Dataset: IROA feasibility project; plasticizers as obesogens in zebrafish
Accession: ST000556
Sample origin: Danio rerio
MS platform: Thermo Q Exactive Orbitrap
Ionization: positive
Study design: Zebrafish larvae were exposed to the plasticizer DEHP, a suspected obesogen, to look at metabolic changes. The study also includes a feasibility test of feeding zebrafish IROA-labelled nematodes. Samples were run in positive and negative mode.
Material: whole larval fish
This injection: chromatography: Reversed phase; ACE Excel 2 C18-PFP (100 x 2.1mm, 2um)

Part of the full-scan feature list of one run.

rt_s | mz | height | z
625 | 308.243 | 6.9e4 | 1
625 | 311.146 | 1.7e5 | -
625 | 73.532 | 7.2e4 | -
627 | 83.517 | 7.0e4 | -
627 | 90.507 | 7.3e4 | -
627 | 73.532 | 6.5e4 | -
627 | 89.507 | 1.8e5 | -
627 | 217.143 | 1.7e5 | 1
627 | 199.133 | 1.2e5 | 1
627 | 83.037 | 5.5e4 | -
627 | 369.189 | 1.5e5 | 1
627 | 169.075 | 9.2e4 | 2
627 | 103.037 | 6.9e4 | -
628 | 123.080 | 1.7e5 | -
628 | 181.122 | 8.6e4 | 1
628 | 237.109 | 7.8e4 | 1
629 | 427.264 | 3.0e5 | 1
629 | 405.284 | 1.8e5 | 1
629 | 387.274 | 9.1e4 | 1
629 | 242.632 | 7.5e4 | 2
629 | 222.119 | 5.8e4 | 2
629 | 82.022 | 2.1e5 | -
629 | 88.023 | 1.9e5 | -
629 | 99.014 | 6.1e4 | -
629 | 229.143 | 5.9e4 | -
630 | 155.106 | 2.6e5 | 1
630 | 173.117 | 5.7e4 | -
630 | 103.031 | 1.3e5 | -
630 | 147.062 | 6.6e4 | -
631 | 83.517 | 7.7e4 | -
631 | 73.532 | 7.9e4 | -
631 | 102.007 | 9.8e4 | -
632 | 89.507 | 1.6e5 | -
632 | 186.019 | 6.6e4 | -
632 | 311.146 | 1.0e5 | 1
632 | 385.183 | 5.1e4 | -
633 | 369.189 | 1.1e5 | 1
633 | 83.517 | 7.0e4 | -
633 | 82.022 | 2.0e5 | -
634 | 102.063 | 7.4e4 | -
634 | 90.506 | 6.9e4 | -
634 | 99.014 | 6.0e4 | -
634 | 119.086 | 7.3e4 | -
634 | 90.549 | 7.6e4 | -
634 | 88.023 | 2.1e5 | -
634 | 183.101 | 5.0e4 | -
635 | 182.599 | 8.7e4 | -
635 | 162.086 | 5.2e4 | 2
635 | 73.532 | 8.9e4 | -
636 | 82.022 | 1.8e5 | -
636 | 405.284 | 9.8e4 | 1
636 | 301.163 | 5.4e4 | 1
636 | 387.274 | 1.6e5 | 1
636 | 222.118 | 7.7e4 | 2
636 | 242.632 | 6.9e4 | 2
636 | 422.311 | 4.9e4 | -
636 | 102.006 | 9.7e4 | -
637 | 91.524 | 1.1e5 | -
637 | 213.148 | 7.7e4 | -
637 | 323.145 | 2.2e5 | 1
637 | 235.130 | 8.9e4 | 1
637 | 318.189 | 8.0e4 | -
637 | 83.517 | 7.9e4 | -
637 | 230.174 | 6.8e4 | -
637 | 311.145 | 6.6e4 | 1
637 | 195.137 | 6.1e4 | -
638 | 82.022 | 1.7e5 | -
638 | 90.506 | 5.8e4 | -
638 | 88.023 | 1.9e5 | -
638 | 209.154 | 9.9e4 | 1
638 | 249.145 | 5.3e4 | -
639 | 171.100 | 8.4e4 | -
639 | 153.091 | 5.6e4 | -
639 | 83.517 | 8.5e4 | -
639 | 82.022 | 1.9e5 | -
640 | 601.187 | 5.5e4 | 1
640 | 90.503 | 7.5e4 | -
640 | 155.143 | 4.9e4 | -
641 | 237.086 | 8.1e4 | 1
641 | 178.112 | 6.8e4 | -
641 | 215.127 | 5.2e4 | -
642 | 149.059 | 1.0e5 | -
642 | 73.532 | 6.5e4 | -
643 | 236.162 | 4.7e4 | -
643 | 82.022 | 1.8e5 | -
643 | 102.006 | 9.7e4 | -
643 | 73.532 | 7.0e4 | -
643 | 199.180 | 4.7e4 | -
644 | 88.023 | 1.5e5 | -
644 | 327.141 | 7.7e4 | 1
644 | 381.188 | 4.7e4 | 1
644 | 83.517 | 6.4e4 | -
644 | 90.550 | 5.8e4 | -
644 | 245.165 | 4.8e4 | -
645 | 102.061 | 9.8e4 | -
645 | 558.419 | 8.4e4 | 1
645 | 90.548 | 7.4e4 | -
645 | 201.148 | 5.6e4 | -
646 | 82.022 | 1.8e5 | -
646 | 113.017 | 5.4e4 | -
646 | 243.158 | 4.9e4 | -
646 | 227.164 | 6.6e4 | 1
647 | 83.037 | 5.0e4 | -
647 | 82.022 | 1.8e5 | -
647 | 311.146 | 1.1e5 | 1
648 | 83.517 | 7.3e4 | -
648 | 73.532 | 6.6e4 | -
648 | 88.023 | 1.8e5 | -
648 | 151.112 | 5.3e4 | -
648 | 109.065 | 4.6e4 | -
649 | 327.141 | 2.2e5 | 1
649 | 90.505 | 6.5e4 | -
649 | 102.062 | 7.7e4 | -
649 | 90.550 | 5.9e4 | -
649 | 102.006 | 9.5e4 | -
649 | 365.192 | 5.5e4 | -
650 | 339.140 | 1.2e5 | -
650 | 89.507 | 1.5e5 | -
651 | 83.037 | 4.6e4 | -
652 | 82.022 | 1.7e5 | -
652 | 90.507 | 7.1e4 | -
652 | 103.037 | 6.3e4 | -
652 | 99.014 | 5.2e4 | -
652 | 83.517 | 7.4e4 | -
653 | 88.023 | 2.5e5 | -
653 | 261.087 | 1.5e5 | 1
653 | 277.211 | 4.7e4 | -
653 | 115.047 | 2.8e5 | -
653 | 317.148 | 2.5e5 | 1
653 | 127.056 | 2.0e5 | -
653 | 128.551 | 4.8e4 | -
653 | 507.266 | 2.8e5 | 1
653 | 169.063 | 2.7e5 | 2
653 | 136.062 | 2.7e5 | -
653 | 148.550 | 2.4e5 | -
653 | 311.127 | 1.8e5 | 1
653 | 127.571 | 1.1e5 | -
653 | 193.584 | 9.6e4 | -
653 | 131.084 | 9.2e4 | -
653 | 529.246 | 8.1e4 | 1
653 | 501.245 | 7.3e4 | 1
653 | 296.090 | 6.8e4 | -
653 | 133.099 | 5.2e4 | -
653 | 276.118 | 2.4e5 | 1
653 | 215.578 | 2.1e5 | 2
653 | 199.108 | 1.9e5 | 1
653 | 106.041 | 1.7e5 | -
653 | 255.065 | 1.6e5 | 1
653 | 147.570 | 1.5e5 | -
653 | 352.154 | 8.7e4 | -
653 | 171.589 | 8.7e4 | -
653 | 334.184 | 7.7e4 | -
653 | 198.074 | 4.6e4 | -
653 | 123.117 | 4.6e4 | -
653 | 157.555 | 1.2e5 | -
653 | 134.541 | 6.9e4 | -
653 | 329.137 | 5.0e4 | -
654 | 89.507 | 1.5e5 | -
654 | 137.556 | 4.7e4 | -
654 | 79.018 | 3.9e5 | -
654 | 467.092 | 6.1e4 | 1
654 | 369.188 | 1.2e5 | -
655 | 83.517 | 6.7e4 | -
655 | 163.075 | 5.3e4 | -
655 | 171.138 | 4.7e4 | -
656 | 239.127 | 4.7e4 | -
656 | 261.109 | 1.5e5 | 1
657 | 73.532 | 6.7e4 | -
657 | 102.007 | 9.1e4 | -
657 | 88.023 | 1.8e5 | -
657 | 99.014 | 5.2e4 | -
657 | 226.127 | 1.8e5 | 2
657 | 163.111 | 7.8e4 | -
657 | 102.063 | 7.5e4 | -
658 | 205.614 | 3.1e5 | 2
658 | 268.225 | 2.2e5 | 1
658 | 139.111 | 7.4e4 | 1
658 | 348.275 | 4.8e4 | -
658 | 353.228 | 2.9e5 | 1
658 | 313.236 | 2.7e5 | 1
658 | 90.977 | 7.5e4 | -
658 | 90.506 | 6.7e4 | -
658 | 207.136 | 5.9e4 | -
658 | 89.507 | 1.4e5 | -
658 | 185.153 | 8.0e4 | 1
658 | 83.517 | 7.2e4 | -
658 | 166.112 | 5.0e4 | -
659 | 73.532 | 6.6e4 | -
659 | 82.022 | 1.8e5 | -
659 | 123.049 | 1.1e5 | -
659 | 349.257 | 5.4e4 | 1
659 | 366.283 | 9.6e4 | 1
660 | 385.183 | 9.5e4 | 1
660 | 202.216 | 3.1e5 | 1
660 | 213.148 | 8.4e4 | -
660 | 231.158 | 1.5e5 | 1
660 | 253.104 | 6.7e4 | -
660 | 371.239 | 6.3e4 | 1
660 | 176.083 | 5.2e4 | -
661 | 327.141 | 2.5e5 | 1
